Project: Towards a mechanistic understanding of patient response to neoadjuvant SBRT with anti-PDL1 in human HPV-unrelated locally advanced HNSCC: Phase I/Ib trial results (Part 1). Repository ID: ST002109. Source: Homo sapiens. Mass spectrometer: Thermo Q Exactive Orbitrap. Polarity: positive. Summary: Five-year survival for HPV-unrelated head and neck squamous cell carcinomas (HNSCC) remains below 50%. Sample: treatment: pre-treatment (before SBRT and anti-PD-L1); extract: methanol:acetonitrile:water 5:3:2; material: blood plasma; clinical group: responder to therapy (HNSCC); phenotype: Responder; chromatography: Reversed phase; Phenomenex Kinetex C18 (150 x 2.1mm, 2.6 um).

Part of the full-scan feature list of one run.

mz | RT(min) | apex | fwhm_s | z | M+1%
368.279 | 2.02 | 1.1e5 | 3 | 1 | 30
379.141 | 2.02 | 9.9e4 | 2 | 1 | 26
942.589 | 2.02 | 5.7e4 | 2 | - | -
296.230 | 2.02 | 5.2e4 | 3 | - | -
327.216 | 2.02 | 3.5e4 | 3 | - | -
423.288 | 2.02 | 2.5e4 | 2 | - | -
207.174 | 2.02 | 2.2e4 | 2 | - | -
569.256 | 2.03 | 1.3e5 | 3 | - | -
83.040 | 2.03 | 1.2e5 | 1 | - | -
85.068 | 2.03 | 8.4e4 | 2 | - | -
384.096 | 2.03 | 7.8e4 | 3 | - | -
191.164 | 2.03 | 7.4e4 | 2 | - | -
386.094 | 2.03 | 2.8e4 | 3 | - | -
240.180 | 2.03 | 2.4e4 | 3 | - | -
103.131 | 2.03 | 2.3e4 | 3 | - | -
207.138 | 2.03 | 2.1e4 | 4 | - | -
186.076 | 2.03 | 1.9e4 | 2 | - | -
121.065 | 2.03 | 1.8e4 | 2 | - | -
254.247 | 2.03 | 1.3e5 | 4 | - | -
407.172 | 2.03 | 1.3e5 | 3 | - | -
800.614 | 2.03 | 1.3e5 | 10 | - | -
82.639 | 2.03 | 1.1e5 | 2 | - | -
224.062 | 2.03 | 1.1e5 | 4 | - | -
85.077 | 2.03 | 1.1e5 | 2 | - | -
163.112 | 2.03 | 7.5e4 | 3 | - | -
620.363 | 2.03 | 7.2e4 | 2 | 1 | 40
587.306 | 2.03 | 6.6e4 | 2 | - | -
627.298 | 2.03 | 6.5e4 | 4 | - | -
316.110 | 2.03 | 5.3e4 | 2 | - | -
138.995 | 2.03 | 5.2e4 | 2 | - | -
353.229 | 2.03 | 4.7e4 | 3 | - | -
792.589 | 2.03 | 3.9e4 | 3 | - | -
193.159 | 2.03 | 3.8e4 | 3 | - | -
239.127 | 2.03 | 3.4e4 | 2 | - | -
136.021 | 2.03 | 2.9e4 | 2 | - | -
223.169 | 2.03 | 2.9e4 | 2 | - | -
752.557 | 2.03 | 2.9e4 | 4 | - | -
83.046 | 2.03 | 2.7e4 | 3 | - | -
440.322 | 2.03 | 2.3e4 | 3 | - | -
605.316 | 2.03 | 2.2e4 | 1 | - | -
706.587 | 2.03 | 2.1e4 | 3 | - | -
575.305 | 2.04 | 3.3e5 | 2 | 1 | 35
597.287 | 2.04 | 1.6e5 | 4 | 1 | 32
225.060 | 2.04 | 7.7e4 | 4 | - | -
478.292 | 2.04 | 5.9e4 | 7 | - | -
403.232 | 2.04 | 5.6e4 | 3 | - | -
224.067 | 2.04 | 3.0e4 | 5 | - | -
833.587 | 2.04 | 2.4e4 | 5 | - | -
83.487 | 2.04 | 5.7e4 | 2 | - | -
371.298 | 2.05 | 2.1e4 | 3 | - | -
737.577 | 2.05 | 1.5e4 | 3 | - | -
795.571 | 2.06 | 9.4e3 | 13 | - | -
794.602 | 2.06 | 8.4e3 | 4 | - | -
109.065 | 2.06 | 3.6e4 | 4 | - | -
130.533 | 2.06 | 1.7e4 | 4 | - | -
89.060 | 2.06 | 1.2e4 | 6 | - | -
279.093 | 2.07 | 1.7e5 | 3 | 1 | 22
251.127 | 2.07 | 1.5e5 | 3 | 1 | 13
269.258 | 2.07 | 1.3e5 | 5 | - | -
370.295 | 2.07 | 1.2e5 | 4 | - | -
232.154 | 2.07 | 6.9e4 | 4 | - | -
268.263 | 2.07 | 6.4e4 | 4 | - | -
432.310 | 2.07 | 5.3e4 | 4 | - | -
82.639 | 2.07 | 5.0e4 | 3 | - | -
209.117 | 2.07 | 4.4e4 | 3 | - | -
463.232 | 2.07 | 4.2e4 | 4 | - | -
233.111 | 2.07 | 3.6e4 | 4 | - | -
213.146 | 2.07 | 3.5e4 | 3 | - | -
170.154 | 2.07 | 3.4e4 | 3 | - | -
177.164 | 2.07 | 3.1e4 | 3 | - | -
192.138 | 2.07 | 2.9e4 | 4 | - | -
577.311 | 2.07 | 2.7e4 | 3 | - | -
526.264 | 2.07 | 2.7e4 | 3 | - | -
302.305 | 2.07 | 2.3e4 | 3 | - | -
247.096 | 2.07 | 1.9e4 | 5 | - | -
380.255 | 2.07 | 1.8e4 | 5 | - | -
255.206 | 2.07 | 1.4e4 | 4 | - | -
298.082 | 2.07 | 1.2e4 | 2 | - | -
124.076 | 2.07 | 1.2e4 | 4 | - | -
725.555 | 2.07 | 1.1e4 | 11 | - | -
740.520 | 2.07 | 9.8e3 | 11 | - | -
798.596 | 2.07 | 9.8e3 | 4 | - | -
322.259 | 2.07 | 9.8e3 | 3 | - | -
277.201 | 2.07 | 8.4e3 | 5 | - | -
766.536 | 2.07 | 8.2e3 | 6 | - | -
650.374 | 2.08 | 2.4e5 | 3 | 1 | 34
450.321 | 2.08 | 1.3e5 | 3 | 1 | 30
655.329 | 2.08 | 8.4e4 | 3 | 1 | 39
678.405 | 2.08 | 6.9e4 | 6 | 1 | 38
615.336 | 2.08 | 4.4e4 | 3 | - | -
633.347 | 2.08 | 2.6e4 | 3 | - | -
177.091 | 2.08 | 2.6e4 | 4 | - | -
237.109 | 2.08 | 2.3e4 | 3 | - | -
414.299 | 2.08 | 2.1e4 | 4 | - | -
354.318 | 2.08 | 1.6e4 | 3 | - | -
480.157 | 2.08 | 7.9e3 | 6 | - | -
778.420 | 2.09 | 4.2e4 | 3 | - | -
327.008 | 2.09 | 3.9e4 | 4 | - | -
329.004 | 2.09 | 3.4e4 | 4 | - | -
390.212 | 2.09 | 2.4e4 | 4 | - | -
373.185 | 2.09 | 2.0e4 | 4 | - | -
783.376 | 2.09 | 1.9e4 | 2 | - | -
311.185 | 2.09 | 1.8e4 | 3 | - | -
761.393 | 2.09 | 1.4e4 | 3 | - | -
331.002 | 2.09 | 1.3e4 | 3 | - | -
305.222 | 2.10 | 2.7e4 | 3 | - | -
283.238 | 2.10 | 2.5e4 | 7 | - | -
233.078 | 2.10 | 1.4e4 | 11 | - | -
270.315 | 2.10 | 1.1e4 | 2 | - | -
241.104 | 2.10 | 9.9e3 | 6 | - | -
824.554 | 2.10 | 7.8e3 | 14 | - | -
364.357 | 2.10 | 7.7e3 | 3 | - | -
145.985 | 2.10 | 7.4e3 | 10 | - | -
395.167 | 2.10 | 6.8e3 | 2 | - | -
387.192 | 2.11 | 2.3e4 | 3 | - | -
300.289 | 2.11 | 1.4e4 | 3 | - | -
831.568 | 2.11 | 7.6e3 | 6 | - | -
190.050 | 2.11 | 6.9e3 | 2 | - | -
460.269 | 2.11 | 1.8e5 | 3 | 1 | 25
432.237 | 2.11 | 1.7e5 | 3 | 1 | 28
225.196 | 2.11 | 4.8e4 | 6 | 1 | 12
119.086 | 2.11 | 3.3e4 | 5 | - | -
177.054 | 2.11 | 3.1e4 | 3 | - | -
295.190 | 2.11 | 2.4e4 | 3 | - | -
282.279 | 2.11 | 2.3e4 | 9 | - | -
779.424 | 2.11 | 1.9e4 | 2 | - | -
94.066 | 2.11 | 1.7e4 | 5 | - | -
223.096 | 2.11 | 1.3e4 | 2 | - | -
122.925 | 2.11 | 1.2e4 | 6 | - | -
136.112 | 2.11 | 9.3e3 | 9 | - | -
249.206 | 2.11 | 7.8e3 | 3 | - | -
764.520 | 2.11 | 7.4e3 | 5 | - | -
422.326 | 2.11 | 7.1e3 | 2 | - | -
96.922 | 2.11 | 6.3e3 | 5 | - | -
83.487 | 2.12 | 1.1e4 | 2 | - | -
112.896 | 2.12 | 1.1e4 | 9 | - | -
201.185 | 2.12 | 1.0e4 | 3 | - | -
106.951 | 2.12 | 8.6e3 | 5 | - | -
299.148 | 2.12 | 8.2e3 | 4 | - | -
304.299 | 2.13 | 8.7e4 | 3 | 1 | 19
286.143 | 2.13 | 7.8e4 | 3 | 1 | 21
372.310 | 2.13 | 3.1e4 | 4 | 1 | 24
386.232 | 2.13 | 2.2e4 | 3 | 1 | 27
683.360 | 2.14 | 3.1e4 | 3 | 1 | 42
453.167 | 2.14 | 2.7e4 | 4 | - | -
138.066 | 2.14 | 2.7e4 | 3 | - | -
281.138 | 2.14 | 2.2e4 | 5 | - | -
661.378 | 2.14 | 1.3e4 | 2 | - | -
706.435 | 2.14 | 1.3e4 | 2 | - | -
789.425 | 2.14 | 1.1e4 | 2 | 1 | 41
841.417 | 2.14 | 1.1e4 | 2 | - | -
323.200 | 2.14 | 8.4e3 | 2 | - | -
179.106 | 2.14 | 6.8e3 | 3 | - | -
213.196 | 2.14 | 6.0e3 | 3 | - | -
437.193 | 2.14 | 4.8e4 | 5 | 1 | 29
806.452 | 2.14 | 4.1e4 | 3 | 1 | 52
172.169 | 2.14 | 3.0e4 | 3 | - | -
836.462 | 2.14 | 1.6e4 | 2 | 1 | 41
81.071 | 2.14 | 9.0e3 | 7 | - | -
240.195 | 2.14 | 7.3e3 | 2 | - | -
168.065 | 2.14 | 4.8e3 | 4 | - | -
811.407 | 2.15 | 2.3e4 | 3 | 1 | 49
184.169 | 2.15 | 2.2e4 | 3 | - | -
258.279 | 2.15 | 1.3e4 | 3 | - | -
212.201 | 2.16 | 1.5e5 | 3 | 1 | 15
576.301 | 2.16 | 1.5e4 | 2 | - | -
585.270 | 2.16 | 9.0e3 | 2 | - | -
153.127 | 2.16 | 7.7e3 | 3 | - | -
398.326 | 2.17 | 3.5e4 | 3 | - | -
401.216 | 2.17 | 2.1e5 | 3 | 1 | 23
439.172 | 2.17 | 3.6e4 | 3 | - | -
864.493 | 2.17 | 2.7e4 | 2 | 1 | 42
423.198 | 2.18 | 1.7e5 | 3 | 1 | 24
446.274 | 2.18 | 1.2e5 | 3 | 1 | 24
223.169 | 2.18 | 5.5e3 | 3 | - | -
256.299 | 2.19 | 1.7e5 | 3 | 1 | 16
869.449 | 2.19 | 2.3e4 | 2 | - | -
302.232 | 2.19 | 1.8e4 | 3 | - | -
170.096 | 2.19 | 1.2e4 | 3 | - | -
296.294 | 2.19 | 1.2e4 | 9 | - | -
183.080 | 2.19 | 1.2e4 | 2 | - | -
285.205 | 2.19 | 1.1e4 | 3 | - | -
149.060 | 2.19 | 1.1e4 | 2 | - | -
307.188 | 2.19 | 9.8e3 | 2 | - | -
820.524 | 2.19 | 7.0e3 | 4 | - | -
317.268 | 2.19 | 6.4e3 | 4 | - | -
764.597 | 2.19 | 4.5e3 | 2 | - | -
68.050 | 2.20 | 5.6e4 | 3 | - | -
103.956 | 2.20 | 4.8e3 | 7 | - | -
424.341 | 2.21 | 9.1e4 | 4 | 1 | 22
279.206 | 2.21 | 1.6e4 | 2 | - | -
115.070 | 2.21 | 5.8e3 | 2 | - | -
195.101 | 2.21 | 1.1e4 | 5 | - | -
298.346 | 2.21 | 1.1e4 | 2 | - | -
153.066 | 2.21 | 8.9e3 | 9 | - | -
357.278 | 2.22 | 2.0e4 | 3 | - | -
429.088 | 2.22 | 4.8e3 | 4 | - | -
111.044 | 2.23 | 6.8e3 | 5 | - | -
299.061 | 2.23 | 6.0e3 | 6 | - | -
796.074 | 2.23 | 5.6e3 | 3 | - | -
632.363 | 2.24 | 1.7e4 | 2 | - | -
625.261 | 2.24 | 1.6e4 | 2 | - | -
232.119 | 2.24 | 5.9e3 | 4 | - | -
604.332 | 2.24 | 1.2e5 | 2 | 1 | 37
609.287 | 2.24 | 7.5e4 | 2 | 1 | 37
281.164 | 2.24 | 4.8e4 | 4 | 1 | 18
610.183 | 2.24 | 9.0e3 | 12 | - | -
140.035 | 2.24 | 8.6e3 | 2 | - | -
136.075 | 2.25 | 1.1e4 | 7 | - | -
186.185 | 2.25 | 7.6e3 | 5 | - | -
281.051 | 2.25 | 6.3e3 | 3 | - | -
241.074 | 2.26 | 8.1e3 | 4 | - | -
429.248 | 2.27 | 3.3e5 | 3 | 1 | 24
89.060 | 2.27 | 8.5e3 | 6 | - | -
391.284 | 2.27 | 7.1e3 | 6 | - | -
131.533 | 2.27 | 5.8e3 | 4 | - | -
157.080 | 2.27 | 5.5e3 | 5 | - | -
474.306 | 2.27 | 2.0e5 | 3 | 1 | 25
467.204 | 2.27 | 7.1e4 | 3 | 1 | 25
272.222 | 2.27 | 1.6e4 | 2 | - | -
140.011 | 2.28 | 1.0e4 | 2 | - | -
98.985 | 2.28 | 9.0e3 | 2 | - | -
73.077 | 2.28 | 6.5e3 | 4 | - | -
267.172 | 2.29 | 7.4e4 | 2 | - | -
235.169 | 2.29 | 1.7e4 | 2 | - | -
219.195 | 2.29 | 1.1e4 | 2 | - | -
840.524 | 2.29 | 8.2e3 | 7 | - | -
136.075 | 2.30 | 1.4e4 | 10 | - | -
86.084 | 2.30 | 8.3e3 | 2 | - | -
120.081 | 2.30 | 6.3e3 | 10 | - | -
332.331 | 2.30 | 5.1e4 | 3 | 1 | 24
163.075 | 2.30 | 1.4e4 | 2 | - | -
365.135 | 2.30 | 1.3e4 | 2 | - | -
82.639 | 2.30 | 1.3e4 | 9 | - | -
814.685 | 2.30 | 8.8e3 | 6 | - | -
103.087 | 2.30 | 8.3e3 | 7 | - | -
83.037 | 2.30 | 6.6e3 | 3 | - | -
134.045 | 2.31 | 9.2e3 | 5 | - | -
119.082 | 2.31 | 8.2e3 | 6 | - | -
144.138 | 2.31 | 6.1e3 | 10 | - | -
632.363 | 2.32 | 2.8e5 | 2 | 1 | 33
637.319 | 2.32 | 2.3e5 | 2 | 1 | 35
400.342 | 2.32 | 9.8e4 | 3 | 1 | 32
653.292 | 2.32 | 4.6e4 | 2 | - | -
660.394 | 2.32 | 3.4e4 | 2 | - | -
615.336 | 2.32 | 2.6e4 | 2 | - | -
253.227 | 2.32 | 2.2e4 | 6 | - | -
219.174 | 2.32 | 1.1e4 | 3 | - | -
137.065 | 2.32 | 7.0e3 | 8 | - | -
200.201 | 2.33 | 1.1e4 | 19 | - | -
399.250 | 2.33 | 1.1e4 | 2 | - | -
122.084 | 2.33 | 9.0e3 | 2 | - | -
109.064 | 2.33 | 8.5e3 | 6 | - | -
158.056 | 2.33 | 6.7e3 | 3 | - | -
189.077 | 2.33 | 6.5e3 | 6 | - | -
152.045 | 2.33 | 6.1e3 | 4 | - | -
79.030 | 2.33 | 5.8e3 | 3 | - | -
429.088 | 2.33 | 9.9e3 | 5 | - | -
315.093 | 2.33 | 9.7e3 | 6 | - | -
281.052 | 2.33 | 9.3e3 | 7 | - | -
169.086 | 2.34 | 6.6e3 | 2 | - | -
426.357 | 2.35 | 1.9e5 | 3 | 1 | 29
340.357 | 2.35 | 1.2e5 | 5 | - | -
366.373 | 2.35 | 9.7e4 | 6 | 1 | 30
301.141 | 2.35 | 2.9e4 | 2 | - | -
829.553 | 2.35 | 1.0e4 | 3 | - | -
149.023 | 2.35 | 7.0e4 | 3 | - | -
279.159 | 2.35 | 6.5e4 | 3 | 1 | 17
113.060 | 2.35 | 5.3e4 | 3 | - | -
272.258 | 2.35 | 1.3e4 | 7 | - | -
135.003 | 2.35 | 1.2e4 | 30 | - | -
121.975 | 2.35 | 7.5e3 | 4 | - | -
205.086 | 2.36 | 1.6e4 | 5 | - | -
190.050 | 2.36 | 1.0e4 | 3 | - | -
341.360 | 2.37 | 2.6e4 | 8 | - | -
326.378 | 2.37 | 2.0e4 | 3 | - | -
248.059 | 2.37 | 8.1e3 | 6 | - | -
801.618 | 2.37 | 6.8e3 | 4 | - | -
227.104 | 2.37 | 6.8e3 | 4 | - | -
224.067 | 2.37 | 1.1e4 | 21 | - | -
356.070 | 2.37 | 1.1e4 | 14 | - | -
111.067 | 2.37 | 8.6e3 | 6 | - | -
219.123 | 2.37 | 7.9e3 | 3 | - | -
222.098 | 2.37 | 6.5e3 | 3 | - | -
390.112 | 2.38 | 9.8e3 | 13 | - | -
216.088 | 2.38 | 8.5e3 | 3 | - | -
192.088 | 2.38 | 8.3e3 | 6 | - | -
146.117 | 2.40 | 4.4e4 | 2 | - | -
217.104 | 2.40 | 2.5e4 | 3 | - | -
284.331 | 2.40 | 1.6e4 | 4 | - | -
126.030 | 2.40 | 1.0e4 | 9 | - | -
184.957 | 2.40 | 9.6e3 | 18 | - | -
219.107 | 2.40 | 8.7e3 | 4 | - | -
157.080 | 2.40 | 8.7e3 | 3 | - | -
282.279 | 2.40 | 7.6e3 | 2 | - | -
145.097 | 2.40 | 1.3e4 | 16 | - | -
339.345 | 2.40 | 1.2e4 | 5 | - | -
611.166 | 2.40 | 1.1e4 | 12 | - | -
73.077 | 2.40 | 1.1e4 | 4 | - | -
86.072 | 2.40 | 9.8e3 | 4 | - | -
130.098 | 2.40 | 9.2e3 | 4 | - | -
103.087 | 2.40 | 9.0e3 | 9 | - | -
168.113 | 2.40 | 7.4e3 | 3 | - | -
83.081 | 2.41 | 2.3e4 | 5 | - | -
374.098 | 2.41 | 1.2e4 | 21 | - | -
299.061 | 2.41 | 1.1e4 | 7 | - | -
101.048 | 2.41 | 1.0e4 | 15 | - | -
166.086 | 2.41 | 1.0e4 | 4 | - | -
85.061 | 2.41 | 9.2e3 | 7 | - | -
189.113 | 2.41 | 9.0e3 | 5 | - | -
170.081 | 2.41 | 9.0e3 | 19 | - | -
140.126 | 2.41 | 8.3e3 | 11 | - | -
315.092 | 2.41 | 7.9e3 | 3 | - | -
82.042 | 2.41 | 7.7e3 | 4 | - | -
125.035 | 2.41 | 6.8e3 | 9 | - | -
660.394 | 2.42 | 3.1e5 | 2 | 1 | 34
665.350 | 2.42 | 2.9e5 | 2 | 1 | 40
113.060 | 2.42 | 6.1e4 | 4 | - | -
688.425 | 2.42 | 3.7e4 | 2 | - | -
681.324 | 2.42 | 3.4e4 | 2 | - | -
643.368 | 2.42 | 2.0e4 | 2 | - | -
85.029 | 2.42 | 1.3e4 | 12 | - | -
146.081 | 2.42 | 1.2e4 | 25 | - | -
73.049 | 2.42 | 1.2e4 | 31 | - | -
127.062 | 2.42 | 1.1e4 | 4 | - | -
136.082 | 2.42 | 1.0e4 | 12 | - | -
109.102 | 2.42 | 1.0e4 | 12 | - | -
142.050 | 2.42 | 9.8e3 | 18 | - | -
192.101 | 2.42 | 9.8e3 | 16 | - | -
226.216 | 2.42 | 9.1e3 | 4 | - | -
102.068 | 2.42 | 9.1e3 | 3 | - | -
147.079 | 2.42 | 9.1e3 | 7 | - | -
115.076 | 2.42 | 8.8e3 | 19 | - | -
86.084 | 2.42 | 8.4e3 | 8 | - | -
119.053 | 2.42 | 8.1e3 | 4 | - | -
669.174 | 2.42 | 7.4e3 | 6 | - | -
168.065 | 2.42 | 1.1e4 | 24 | - | -
125.059 | 2.42 | 7.7e3 | 6 | - | -
91.051 | 2.42 | 7.6e3 | 3 | - | -
769.555 | 2.44 | 8.0e3 | 4 | - | -
123.055 | 2.44 | 1.5e5 | 23 | - | -
143.034 | 2.44 | 5.4e4 | 2 | - | -
134.045 | 2.44 | 1.8e4 | 5 | - | -
159.113 | 2.44 | 1.7e4 | 33 | - | -
132.066 | 2.44 | 1.1e4 | 16 | - | -
81.018 | 2.44 | 1.0e4 | 23 | - | -
796.074 | 2.44 | 9.5e3 | 6 | - | -
178.072 | 2.44 | 9.4e3 | 3 | - | -
87.045 | 2.44 | 9.1e3 | 3 | - | -
488.321 | 2.44 | 8.6e3 | 2 | - | -
170.096 | 2.44 | 8.5e3 | 3 | - | -
140.036 | 2.44 | 8.1e3 | 14 | - | -
234.098 | 2.44 | 7.8e3 | 9 | - | -
493.277 | 2.44 | 7.1e3 | 2 | - | -
307.274 | 2.46 | 2.9e4 | 2 | - | -
96.922 | 2.46 | 1.2e4 | 8 | - | -
132.987 | 2.46 | 7.2e3 | 4 | - | -
104.107 | 2.47 | 3.2e5 | 1 | - | -
851.438 | 2.47 | 1.9e4 | 2 | - | -
846.483 | 2.47 | 1.3e4 | 2 | - | -
83.082 | 2.47 | 1.3e4 | 6 | - | -
180.065 | 2.47 | 6.7e3 | 7 | - | -
269.107 | 2.48 | 1.3e4 | 13 | - | -
122.084 | 2.48 | 1.2e4 | 8 | - | -
116.046 | 2.48 | 1.1e4 | 15 | - | -
538.149 | 2.48 | 1.0e4 | 2 | - | -
141.015 | 2.48 | 9.7e3 | 7 | - | -
389.111 | 2.49 | 2.9e4 | 27 | - | -
465.128 | 2.49 | 1.3e4 | 11 | - | -
523.358 | 2.49 | 1.2e4 | 6 | - | -
356.070 | 2.49 | 1.2e4 | 5 | - | -
391.284 | 2.49 | 9.3e3 | 11 | - | -
114.079 | 2.49 | 6.8e3 | 4 | - | -
147.079 | 2.50 | 1.2e4 | 13 | - | -
595.156 | 2.50 | 1.1e4 | 18 | - | -
196.091 | 2.50 | 9.4e3 | 13 | - | -
192.088 | 2.50 | 8.2e3 | 7 | - | -
109.076 | 2.50 | 6.9e4 | 16 | - | -
236.998 | 2.50 | 1.6e4 | 7 | - | -
299.079 | 2.50 | 1.3e4 | 31 | - | -
132.003 | 2.50 | 8.8e3 | 4 | - | -
116.053 | 2.50 | 8.8e3 | 16 | - | -
150.077 | 2.50 | 8.2e3 | 5 | - | -
769.555 | 2.50 | 8.2e3 | 3 | - | -
203.092 | 2.50 | 7.4e3 | 3 | - | -
241.074 | 2.51 | 1.1e4 | 5 | - | -
832.580 | 2.51 | 1.0e4 | 5 | - | -
156.065 | 2.51 | 9.1e3 | 13 | - | -
669.174 | 2.51 | 9.0e3 | 4 | - | -
162.077 | 2.51 | 8.5e3 | 3 | - | -
121.059 | 2.51 | 8.4e3 | 3 | - | -
248.058 | 2.51 | 8.1e3 | 4 | - | -
178.097 | 2.51 | 7.6e3 | 5 | - | -
206.057 | 2.51 | 7.5e3 | 2 | - | -
179.056 | 2.51 | 7.2e3 | 2 | - | -
360.362 | 2.52 | 1.7e4 | 3 | - | -
785.650 | 2.52 | 1.3e4 | 5 | - | -
257.114 | 2.52 | 1.2e4 | 3 | - | -
783.067 | 2.52 | 1.1e4 | 3 | - | -
811.599 | 2.52 | 1.1e4 | 7 | - | -
